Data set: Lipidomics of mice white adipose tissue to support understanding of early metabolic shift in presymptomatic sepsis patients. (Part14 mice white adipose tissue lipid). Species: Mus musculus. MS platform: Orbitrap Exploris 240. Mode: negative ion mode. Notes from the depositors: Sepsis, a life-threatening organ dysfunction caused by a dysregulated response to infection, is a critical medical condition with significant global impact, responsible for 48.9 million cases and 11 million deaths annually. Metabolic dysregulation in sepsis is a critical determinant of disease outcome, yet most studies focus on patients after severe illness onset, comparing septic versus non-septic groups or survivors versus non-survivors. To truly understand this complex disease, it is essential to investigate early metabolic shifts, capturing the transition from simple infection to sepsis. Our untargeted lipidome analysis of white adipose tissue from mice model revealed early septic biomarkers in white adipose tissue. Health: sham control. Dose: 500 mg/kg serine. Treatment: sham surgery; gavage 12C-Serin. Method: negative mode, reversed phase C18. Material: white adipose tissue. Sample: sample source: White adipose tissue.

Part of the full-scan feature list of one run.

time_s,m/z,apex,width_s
434,909.065,9.8e4,7
434,894.097,1.4e5,8
434,919.095,1.3e5,8
434,859.198,1.1e5,7
434,712.191,1.1e5,8
434,860.200,1.0e5,6
434,921.172,9.6e4,7
434,948.070,9.6e4,6
434,884.062,9.4e4,7
434,956.098,7.9e4,5
434,946.072,7.9e4,7
435,911.063,1.2e5,7
435,964.076,9.5e4,7
435,922.171,9.0e4,7
436,952.052,1.0e5,7
436,776.544,1.5e5,10
444,762.507,6.3e5,7
445,616.224,8.0e4,49
446,826.560,6.3e5,9
446,205.840,6.1e5,76
446,215.868,5.7e5,83
446,229.920,2.9e5,85
446,209.834,2.3e5,78
446,303.939,2.2e5,76
446,560.205,8.7e4,8
447,562.202,9.6e4,6
447,275.824,8.4e4,45
447,416.074,8.0e4,16
448,242.898,7.9e4,80
452,305.936,1.5e5,76
452,341.913,9.0e4,56
454,914.028,5.7e5,7
454,912.030,4.8e5,7
454,902.001,1.9e5,7
454,749.136,9.2e4,8
454,248.960,8.1e4,23
455,833.189,4.5e5,9
455,789.144,3.5e5,8
455,920.081,3.0e5,7
455,930.114,1.9e5,8
